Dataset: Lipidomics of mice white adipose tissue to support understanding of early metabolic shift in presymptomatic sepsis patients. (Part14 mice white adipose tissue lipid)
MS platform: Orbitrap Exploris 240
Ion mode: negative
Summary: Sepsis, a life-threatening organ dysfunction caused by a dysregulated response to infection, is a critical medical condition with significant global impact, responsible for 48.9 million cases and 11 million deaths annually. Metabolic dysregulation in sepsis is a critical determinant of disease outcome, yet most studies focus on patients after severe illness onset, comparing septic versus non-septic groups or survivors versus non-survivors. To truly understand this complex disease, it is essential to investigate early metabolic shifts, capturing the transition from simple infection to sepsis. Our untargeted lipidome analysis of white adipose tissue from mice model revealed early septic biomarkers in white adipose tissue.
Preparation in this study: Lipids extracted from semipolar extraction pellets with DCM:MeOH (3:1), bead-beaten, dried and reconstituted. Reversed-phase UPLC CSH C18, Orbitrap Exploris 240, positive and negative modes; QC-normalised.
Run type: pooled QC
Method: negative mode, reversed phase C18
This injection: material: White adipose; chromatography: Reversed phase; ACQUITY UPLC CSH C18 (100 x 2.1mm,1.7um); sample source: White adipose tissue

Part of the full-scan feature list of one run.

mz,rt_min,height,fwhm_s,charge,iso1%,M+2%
241.056,13.20,2.3e7,5,-,-,-
225.025,13.20,1.7e7,5,-,-,-
297.047,13.20,1.5e7,5,-,-,-
1118.265,13.20,1.1e7,4,1,74,39
1116.270,13.20,8.6e6,3,1,101,-
298.047,13.20,3.9e6,3,-,-,-
1115.211,13.21,2.8e7,5,1,91,95
202.079,13.21,2.2e7,5,1,11,-
203.087,13.21,6.7e6,5,-,-,-
1169.248,13.21,5.5e6,6,-,-,-
1168.259,13.21,4.7e6,6,-,-,-
954.122,13.21,3.7e6,7,1,87,50
1025.162,13.22,7.9e7,8,1,98,93
1071.167,13.22,4.0e7,6,1,94,91
965.195,13.23,1.4e8,5,1,91,82
875.145,13.23,5.7e7,4,1,79,69
803.105,13.23,9.3e6,7,1,72,65
935.112,13.23,4.6e6,5,1,82,70
744.554,13.24,1.2e7,5,1,46,14
1085.219,13.24,9.3e6,4,1,100,93
1011.200,13.28,3.2e7,4,1,93,88
1086.130,13.28,1.6e7,5,1,96,62
1085.129,13.28,1.4e7,5,-,-,-
893.155,13.28,9.5e6,7,1,83,73
1161.218,13.30,1.1e7,4,1,114,109
1025.162,13.42,1.4e8,6,1,97,92
935.112,13.42,5.5e6,6,1,94,84
1063.137,13.43,4.0e6,5,1,74,52
1140.155,13.43,3.9e6,6,1,94,67
951.234,13.45,2.5e7,4,1,85,77
995.260,13.46,5.1e6,3,1,85,79
1011.200,13.47,5.6e7,7,1,96,90
1079.188,13.47,7.2e6,6,1,88,92
969.191,13.50,5.3e7,3,1,44,19
1003.170,13.50,1.0e7,6,1,67,50
1102.087,13.50,4.6e6,5,1,69,49
1001.171,13.51,8.4e6,6,1,92,-
943.204,13.55,8.7e6,3,1,68,45
941.205,13.55,7.8e6,3,1,88,-
1019.221,13.55,6.6e6,3,1,89,82
951.234,13.56,1.8e8,4,1,87,81
815.178,13.56,1.7e7,4,1,82,59
905.228,13.56,1.4e7,4,1,84,79
743.139,13.56,8.8e6,4,1,71,52
593.122,13.56,7.8e6,4,1,49,36
728.559,13.58,3.8e6,3,1,44,-
965.195,13.59,2.0e8,4,1,93,87
875.145,13.59,7.6e7,4,1,87,76
803.106,13.59,1.5e7,4,1,80,65
893.155,13.59,1.1e7,4,1,85,73
1011.200,13.60,6.3e7,4,1,98,97
1173.291,13.62,5.6e8,3,1,111,-
223.028,13.62,2.1e8,3,-,-,-
239.060,13.62,2.1e8,3,-,-,-
313.078,13.62,1.0e8,3,1,23,13
1165.262,13.62,2.9e7,4,1,78,60
240.058,13.62,2.6e7,3,1,9,5
224.027,13.62,2.5e7,3,1,9,7
297.047,13.62,2.2e7,3,-,-,-
241.056,13.62,2.1e7,3,-,-,-
225.025,13.62,2.1e7,3,-,-,-
1163.265,13.62,2.0e7,4,1,107,-
202.079,13.62,1.5e7,6,1,12,-
1192.281,13.62,1.4e7,4,1,62,39
387.097,13.62,1.3e7,3,1,34,22
1190.282,13.62,1.3e7,4,1,92,-
1175.463,13.62,4.5e6,4,-,-,-
298.046,13.62,4.4e6,3,-,-,-
203.087,13.62,4.3e6,6,-,-,-
1241.277,13.63,5.7e6,3,1,100,-
1176.182,13.64,2.5e7,8,1,106,74
1175.183,13.64,2.0e7,9,-,-,-
857.674,13.64,1.6e7,4,1,47,14
1085.128,13.64,1.1e7,9,1,108,-
1088.127,13.64,8.5e6,7,1,51,35
815.178,13.65,2.8e7,3,1,82,64
743.139,13.65,1.8e7,3,1,70,59
1115.212,13.66,7.8e7,7,1,109,107
1025.161,13.66,4.7e7,8,1,98,94
831.659,13.66,8.9e6,5,1,60,16
1098.202,13.66,5.8e6,7,1,108,82
1097.200,13.66,5.3e6,7,-,-,-
593.122,13.66,4.5e6,5,-,-,-
1229.205,13.68,4.6e6,6,1,106,-
1161.225,13.70,7.2e6,6,1,88,71
1159.238,13.70,4.6e6,4,1,109,-
1277.101,13.72,5.0e6,6,1,122,-
815.178,13.78,5.5e7,5,1,79,67
593.122,13.78,3.3e7,5,1,58,39
905.228,13.78,2.9e7,5,1,91,79
743.139,13.78,1.4e7,7,1,72,56
639.128,13.78,1.2e7,4,1,61,44
943.203,13.78,4.8e6,5,1,65,42
941.205,13.78,4.3e6,5,1,89,-
1019.221,13.78,4.1e6,5,1,102,96
1217.134,13.80,8.7e6,10,-,-,-
1220.133,13.80,7.7e6,10,-,-,-
949.163,13.82,4.7e6,6,1,85,84
1102.255,13.85,4.1e6,4,1,84,54
965.195,13.86,3.9e7,4,1,92,89
875.145,13.86,1.2e7,4,1,89,74
1235.145,13.86,9.3e6,4,1,118,-
1059.243,13.86,6.2e6,4,-,-,-
743.139,13.94,6.3e7,4,-,-,-
744.139,13.94,4.8e7,4,1,75,35
1247.310,13.95,4.0e8,4,1,122,-
223.028,13.95,1.4e8,4,-,-,-
313.078,13.95,9.4e7,4,1,21,14
239.060,13.95,9.4e7,4,-,-,-
965.195,13.95,5.0e7,4,1,90,86
1055.245,13.95,4.3e7,4,1,102,95
1239.279,13.95,2.7e7,4,1,83,62
297.047,13.95,2.2e7,4,-,-,-
1238.281,13.95,2.1e7,4,-,-,-
1237.280,13.95,1.7e7,4,-,-,-
224.027,13.95,1.6e7,4,1,8,7
225.025,13.95,1.3e7,4,-,-,-
240.058,13.95,1.2e7,4,1,9,6
875.144,13.95,1.2e7,5,-,-,-
387.097,13.95,1.1e7,4,1,29,16
202.079,13.95,1.1e7,5,1,7,-
876.146,13.95,1.1e7,4,1,85,46
1264.298,13.95,1.1e7,4,1,116,-
241.056,13.95,8.6e6,4,-,-,-
951.233,13.95,5.3e6,4,1,80,73
298.047,13.95,4.5e6,4,-,-,-
1315.294,13.95,3.8e6,4,1,113,-
1025.161,13.96,3.7e7,5,1,94,99
567.088,13.96,1.8e7,3,1,40,25
521.082,13.96,6.2e6,3,1,33,23
1115.212,13.97,8.2e7,5,1,106,110
1097.200,13.97,6.5e6,5,1,107,-
1103.252,13.97,4.3e6,3,1,47,26
845.675,13.98,4.7e6,5,1,61,-
1278.102,14.00,8.1e6,5,1,101,76
1277.101,14.00,6.2e6,5,-,-,-
1265.227,14.00,4.2e6,18,1,124,-
1247.219,14.01,6.3e6,4,-,-,-
1250.217,14.01,6.2e6,5,-,-,-
1203.173,14.01,4.8e6,6,1,105,102
1157.167,14.02,9.2e6,6,1,114,-
1085.128,14.03,1.5e7,6,1,98,98
1055.245,14.04,4.6e7,5,1,103,101
461.116,14.04,1.5e7,4,1,38,24
507.121,14.04,6.6e6,4,1,45,28
1093.220,14.07,4.3e6,5,1,82,51
1169.238,14.07,3.9e6,6,1,110,98
789.144,14.08,7.4e6,5,1,63,50
1206.262,14.08,5.1e6,4,1,104,73
1115.212,14.13,3.4e7,6,1,105,109
1025.162,14.13,3.0e7,5,1,101,99
1097.201,14.14,4.3e6,6,1,104,99
708.614,14.15,1.3e7,4,1,47,16
1205.261,14.18,1.5e7,5,1,113,-
1190.235,14.21,4.8e6,5,1,98,65
1321.331,14.22,2.9e8,3,1,125,-
223.028,14.22,1.1e8,3,-,-,-
239.060,14.22,5.4e7,4,-,-,-
313.078,14.22,4.9e7,3,1,23,15
1313.299,14.22,2.3e7,3,1,78,64
1312.300,14.22,1.7e7,3,-,-,-
224.027,14.22,1.4e7,3,1,9,6
1311.300,14.22,1.3e7,4,-,-,-
1339.320,14.22,1.1e7,3,1,107,74
225.025,14.22,1.1e7,3,-,-,-
387.097,14.22,8.6e6,4,1,37,22
1338.319,14.22,8.1e6,4,-,-,-
202.079,14.22,7.4e6,5,1,13,-
240.058,14.22,7.2e6,3,1,7,-
241.056,14.22,5.8e6,4,-,-,-
1025.252,14.22,5.1e6,3,1,83,91
1356.190,14.22,3.8e6,18,-,-,-
297.047,14.23,1.6e7,3,-,-,-
1389.313,14.23,4.0e6,4,1,115,-
859.690,14.25,5.7e6,5,1,53,19
1354.192,14.30,4.2e6,18,1,112,-
692.620,14.40,4.2e6,4,1,57,15
1307.185,14.45,6.0e6,26,1,119,-
1097.201,14.45,5.0e6,3,1,109,100
1187.252,14.45,4.6e6,4,1,116,-
1218.135,14.46,9.3e6,25,1,113,87
1395.349,14.47,2.1e8,4,1,128,-
223.028,14.47,1.1e8,4,-,-,-
239.060,14.47,5.0e7,4,-,-,-
313.078,14.47,2.6e7,4,1,23,14
224.027,14.47,1.5e7,4,1,9,5
1386.320,14.47,1.3e7,4,1,134,-
225.025,14.47,1.1e7,4,-,-,-
297.047,14.47,9.9e6,4,-,-,-
1385.320,14.47,9.2e6,4,-,-,-
1412.335,14.47,7.2e6,3,1,116,-
240.058,14.47,6.4e6,4,1,7,8
202.079,14.47,4.9e6,5,1,15,-
241.056,14.47,4.9e6,4,-,-,-
387.097,14.47,4.7e6,4,1,36,16
1100.273,14.47,4.0e6,4,1,96,60
1234.256,14.48,4.5e6,5,1,84,59
1157.168,14.59,9.5e6,6,1,112,-
1247.218,14.60,1.1e7,23,1,117,-
1233.257,14.60,6.4e6,5,1,113,-
1161.165,14.60,4.8e6,7,1,50,-
223.028,14.68,7.3e7,3,-,-,-
224.027,14.68,9.6e6,3,1,7,6
225.025,14.68,7.9e6,3,-,-,-
1293.225,14.68,4.9e6,4,1,119,-
1469.369,14.69,1.2e8,3,1,137,-
239.060,14.69,3.1e7,3,-,-,-
313.078,14.69,1.7e7,4,1,23,13
297.047,14.69,7.2e6,4,-,-,-
1459.338,14.69,5.9e6,4,1,126,-
1397.236,14.69,5.5e6,14,1,134,-
240.059,14.69,3.8e6,4,1,9,6
743.139,14.73,4.7e6,5,-,-,-
744.139,14.73,3.7e6,5,1,73,36
1187.251,14.85,9.1e6,5,1,113,-
1097.201,14.85,3.8e6,5,1,99,97
1157.168,14.87,1.1e7,6,1,112,-
223.028,14.90,3.7e7,4,-,-,-
239.060,14.90,9.0e6,4,-,-,-
313.078,14.90,7.4e6,4,1,22,14
224.027,14.90,5.0e6,4,1,8,9
297.047,14.90,4.7e6,4,-,-,-
1337.268,14.91,4.3e6,16,1,121,-
223.028,15.09,2.2e7,4,-,-,-
239.060,15.09,5.6e6,5,-,-,-
313.078,15.09,4.0e6,5,1,22,13
223.028,15.26,1.6e7,3,-,-,-
239.060,15.26,4.2e6,5,-,-,-
223.028,15.44,9.2e6,4,-,-,-
223.028,15.60,5.3e6,4,-,-,-
